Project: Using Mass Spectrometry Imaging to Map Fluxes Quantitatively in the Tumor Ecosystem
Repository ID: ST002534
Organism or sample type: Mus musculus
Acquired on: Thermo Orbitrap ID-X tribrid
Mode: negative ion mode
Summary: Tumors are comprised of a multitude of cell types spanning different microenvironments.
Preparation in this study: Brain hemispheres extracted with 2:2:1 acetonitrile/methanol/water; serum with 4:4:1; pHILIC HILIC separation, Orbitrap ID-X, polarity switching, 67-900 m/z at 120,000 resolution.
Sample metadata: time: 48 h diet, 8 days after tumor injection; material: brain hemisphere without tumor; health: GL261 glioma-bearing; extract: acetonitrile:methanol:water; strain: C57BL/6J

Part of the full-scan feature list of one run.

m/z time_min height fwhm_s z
96.976 5.81 3.1e3 33 -
234.933 5.81 3.0e3 8 -
80.975 5.81 2.7e3 15 -
166.957 5.81 2.6e3 12 -
162.982 5.81 2.6e3 62 -
234.924 5.81 2.4e3 26 -
193.035 5.81 2.3e3 12 -
169.098 5.81 2.2e3 22 -
474.843 5.81 2.1e3 10 -
122.967 5.81 2.1e3 10 -
363.098 5.81 1.8e3 8 -
188.939 5.81 1.8e3 10 -
152.980 5.81 1.5e3 8 -
221.066 5.81 1.5e3 12 -
119.035 5.81 1.4e3 13 -
95.980 5.84 2.5e4 33 -
383.114 5.84 2.4e4 8 1
232.925 5.84 2.2e4 10 -
128.035 5.84 1.8e4 36 1
159.030 5.84 1.3e4 13 -
131.035 5.84 1.3e4 10 -
99.926 5.84 1.2e4 12 -
174.957 5.84 9.8e3 8 -
154.945 5.84 9.7e3 8 -
78.958 5.84 9.1e3 6 -
83.025 5.84 8.7e3 19 -
239.077 5.84 7.4e3 10 -
302.073 5.84 6.3e3 8 -
313.931 5.84 5.9e3 8 -
310.902 5.84 5.8e3 8 -
100.986 5.84 5.5e3 8 -
276.932 5.84 5.0e3 12 -
199.025 5.84 4.9e3 13 -
179.056 5.84 4.6e3 8 -
198.954 5.84 4.6e3 13 -
188.056 5.84 4.3e3 13 -
146.046 5.84 3.5e3 12 -
149.045 5.84 3.3e3 12 -
115.040 5.84 3.3e3 13 -
267.073 5.84 3.2e3 15 -
241.012 5.84 3.1e3 10 -
382.995 5.84 3.1e3 10 -
364.985 5.84 3.0e3 10 -
192.911 5.84 2.9e3 10 -
134.973 5.84 2.5e3 8 -
195.048 5.84 2.5e3 8 -
233.924 5.84 2.4e3 10 -
132.030 5.84 2.3e3 12 -
236.953 5.84 2.2e3 10 -
168.043 5.84 2.2e3 10 -
442.963 5.84 2.1e3 8 -
421.029 5.84 1.9e3 8 -
237.951 5.84 1.8e3 8 -
93.035 5.84 1.7e3 20 -
350.860 5.84 1.7e3 8 -
210.034 5.84 1.6e3 15 -
82.030 5.84 1.6e3 95 -
390.981 5.84 1.5e3 12 -
160.949 5.84 1.5e3 17 -
110.984 5.88 1.9e4 11 -
112.052 5.88 1.9e4 31 -
231.099 5.88 9.5e3 8 -
195.906 5.88 6.8e3 10 -
79.957 5.88 6.7e3 8 -
272.884 5.88 6.6e3 10 -
217.035 5.88 5.7e3 17 -
375.951 5.88 4.7e3 6 -
90.028 5.88 4.6e3 65 -
201.040 5.88 2.9e3 12 -
87.045 5.88 2.1e3 15 -
143.035 5.88 1.9e3 10 -
123.946 5.88 1.8e3 17 -
116.035 5.88 1.7e3 10 -
300.039 5.88 1.5e3 8 -
97.041 5.88 1.5e3 15 -
143.916 5.88 1.5e3 10 -
271.004 5.91 2.7e4 16 -
297.973 5.91 2.0e4 8 -
188.963 5.91 8.3e3 8 -
147.028 5.91 6.4e3 19 -
364.092 5.91 6.4e3 8 -
334.072 5.91 5.9e3 10 -
80.964 5.91 4.2e3 16 -
335.096 5.91 3.4e3 18 -
351.069 5.91 2.5e3 8 -
126.001 5.97 1.6e4 7 -
196.895 5.97 8.0e3 11 -
106.981 6.00 2.4e4 7 -
458.048 6.00 1.7e4 12 -
125.004 6.00 1.4e4 7 -
124.012 6.00 8.0e3 14 -
164.000 6.00 6.2e3 15 -
210.911 6.00 5.8e3 11 -
167.997 6.00 5.8e3 5 -
222.978 6.00 5.3e3 9 -
127.006 6.00 4.5e3 5 -
96.985 6.00 4.4e3 37 -
207.990 6.00 4.1e3 12 -
611.047 6.00 3.9e3 9 -
124.013 6.00 3.7e3 16 -
493.052 6.00 3.1e3 10 -
736.054 6.00 2.7e3 9 -
424.034 6.00 2.7e3 9 -
236.000 6.03 1.6e4 10 -
161.044 6.03 1.5e4 17 -
134.047 6.03 1.1e4 10 -
123.998 6.03 6.6e3 10 -
124.015 6.03 6.4e3 12 -
118.050 6.03 6.3e3 15 -
124.016 6.03 5.3e3 10 -
818.130 6.03 5.1e3 7 -
149.986 6.03 4.0e3 7 -
124.020 6.03 3.6e3 10 -
281.249 6.03 3.5e3 36 -
123.595 6.03 3.1e3 9 -
145.051 6.03 2.9e3 27 -
123.993 6.03 2.8e3 9 -
124.040 6.03 2.2e3 22 -
749.084 6.06 2.4e4 9 1
693.121 6.06 2.1e4 9 1
846.119 6.06 1.5e4 9 -
846.109 6.06 1.2e4 7 -
167.997 6.06 9.0e3 7 -
874.099 6.06 7.5e3 9 -
486.029 6.06 6.9e3 12 -
86.514 6.06 6.6e3 10 -
92.025 6.06 3.5e3 23 -
254.034 6.06 2.8e3 14 -
445.983 6.06 2.8e3 10 -
403.556 6.06 2.7e3 9 -
211.001 6.06 2.5e3 7 -
848.118 6.06 2.2e3 10 -
368.038 6.06 2.2e3 16 -
134.044 6.06 1.9e3 7 -
506.125 6.09 1.0e4 7 -
134.047 6.09 9.8e3 12 -
77.970 6.09 9.1e3 38 -
124.002 6.09 6.6e3 14 -
249.014 6.09 6.3e3 10 -
93.973 6.09 5.9e3 12 -
123.973 6.09 5.5e3 10 -
124.014 6.09 5.3e3 14 -
124.041 6.09 4.5e3 17 -
128.007 6.09 2.4e3 9 -
93.009 6.09 2.2e3 46 -
189.088 6.09 2.2e3 10 -
769.709 6.09 1.8e3 12 -
88.039 6.11 2.4e4 9 -
130.059 6.11 1.9e4 14 -
631.141 6.11 1.3e4 5 -
75.962 6.11 9.8e3 34 -
603.161 6.11 9.5e3 7 -
123.902 6.11 7.8e3 10 -
124.019 6.11 2.8e3 10 -
131.065 6.14 2.0e4 7 -
125.004 6.14 2.0e4 7 -
152.534 6.14 1.9e4 7 -
152.996 6.14 1.8e4 12 -
145.014 6.14 1.5e4 7 -
331.555 6.14 8.2e3 12 -
96.970 6.14 4.6e3 10 -
99.045 6.14 3.0e3 12 -
191.056 6.14 2.8e3 16 -
302.101 6.17 2.3e4 10 -
242.080 6.17 2.2e4 10 -
131.059 6.17 1.4e4 9 -
664.118 6.17 1.1e4 12 1
277.059 6.17 9.8e3 9 -
181.027 6.17 7.9e3 9 -
316.117 6.17 6.7e3 10 -
162.049 6.17 6.7e3 12 -
226.049 6.17 6.3e3 10 -
130.057 6.17 4.6e3 9 -
241.072 6.17 3.9e3 9 -
115.040 6.17 3.1e3 19 -
253.217 6.17 2.5e3 17 -
188.055 6.20 3.0e4 14 -
386.147 6.20 2.5e4 9 -
218.067 6.20 2.5e4 9 -
191.020 6.20 1.5e4 10 -
255.077 6.20 1.3e4 7 -
563.180 6.20 1.1e4 9 -
693.232 6.20 8.7e3 7 -
75.009 6.20 6.7e3 12 -
114.936 6.20 4.2e3 9 -
97.028 6.20 3.8e3 10 -
177.040 6.20 3.8e3 9 -
155.002 6.20 2.7e3 43 -
239.115 6.20 2.3e3 10 -
131.059 6.23 2.6e4 7 -
283.114 6.23 2.1e4 7 -
654.339 6.23 1.6e4 7 -
112.985 6.23 1.6e4 38 -
793.166 6.23 1.4e4 12 1
96.977 6.23 1.2e4 10 -
153.036 6.23 1.1e4 9 -
152.044 6.23 1.1e4 9 -
85.029 6.23 7.3e3 14 -
254.078 6.23 7.1e3 9 -
779.354 6.23 6.4e3 7 -
